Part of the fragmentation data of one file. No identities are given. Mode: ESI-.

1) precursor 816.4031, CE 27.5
high (above 50% of base peak)	61.9883

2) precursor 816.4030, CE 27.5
high (above 50% of base peak)	61.9883

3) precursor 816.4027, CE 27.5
high (above 50% of base peak)	61.9883

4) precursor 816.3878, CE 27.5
high (above 50% of base peak)	61.9883
low (below 10%)	96.9601

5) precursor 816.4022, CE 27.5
high (above 50% of base peak)	61.9883

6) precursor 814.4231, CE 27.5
high (above 50% of base peak)	61.9883

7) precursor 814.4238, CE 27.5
high (above 50% of base peak)	61.9883

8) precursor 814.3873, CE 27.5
high (above 50% of base peak)	61.9883

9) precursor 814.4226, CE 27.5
high (above 50% of base peak)	61.9883

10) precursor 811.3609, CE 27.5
high (above 50% of base peak)	88.9881
mid (10-50%)	60.9931
low (below 10%)	61.9883 / 89.0244

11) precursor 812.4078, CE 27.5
high (above 50% of base peak)	61.9883

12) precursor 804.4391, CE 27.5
high (above 50% of base peak)	61.9883
low (below 10%)	71.0139

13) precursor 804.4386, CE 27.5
high (above 50% of base peak)	61.9883

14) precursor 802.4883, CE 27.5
high (above 50% of base peak)	61.9883
mid (10-50%)	311.2227 / 802.4885
low (below 10%)	71.0138 / 78.9591 / 140.0121 / 171.1026 / 197.1184 / 207.1023 / 211.1340 / 225.1134 / 293.2119 / 341.2328

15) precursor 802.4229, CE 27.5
high (above 50% of base peak)	61.9883

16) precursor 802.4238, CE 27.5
high (above 50% of base peak)	61.9883

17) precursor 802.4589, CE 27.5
high (above 50% of base peak)	61.9883

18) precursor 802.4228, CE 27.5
high (above 50% of base peak)	61.9883

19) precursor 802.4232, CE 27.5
high (above 50% of base peak)	61.9883

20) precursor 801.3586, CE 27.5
high (above 50% of base peak)	61.9883 / 80.9652 / 801.3586
mid (10-50%)	94.9809 / 225.0074
low (below 10%)	71.0138 / 78.9858 / 79.9574 / 106.9809 / 125.0247 / 148.9911 / 152.9863 / 164.9862 / 209.1183

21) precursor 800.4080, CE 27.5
high (above 50% of base peak)	61.9883

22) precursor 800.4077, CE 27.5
high (above 50% of base peak)	61.9883

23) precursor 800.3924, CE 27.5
high (above 50% of base peak)	61.9883

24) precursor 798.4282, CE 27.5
high (above 50% of base peak)	61.9883

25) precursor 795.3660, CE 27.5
high (above 50% of base peak)	88.9881
mid (10-50%)	60.9931
low (below 10%)	89.0244

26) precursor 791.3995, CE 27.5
high (above 50% of base peak)	209.1183
mid (10-50%)	61.9883 / 197.1184 / 227.1295 / 253.0925 / 291.1965 / 309.2071 / 791.4001
low (below 10%)	59.0137 / 71.0141 / 210.1220 / 310.2084 / 445.2094 / 545.3013

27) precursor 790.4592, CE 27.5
high (above 50% of base peak)	61.9883
low (below 10%)	78.9591

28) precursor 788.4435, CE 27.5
high (above 50% of base peak)	61.9883

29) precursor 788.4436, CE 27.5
high (above 50% of base peak)	61.9883

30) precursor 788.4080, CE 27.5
high (above 50% of base peak)	61.9883

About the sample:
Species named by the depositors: Toxicodendron succedaneum
Instrument: Q Exactive
Dataset: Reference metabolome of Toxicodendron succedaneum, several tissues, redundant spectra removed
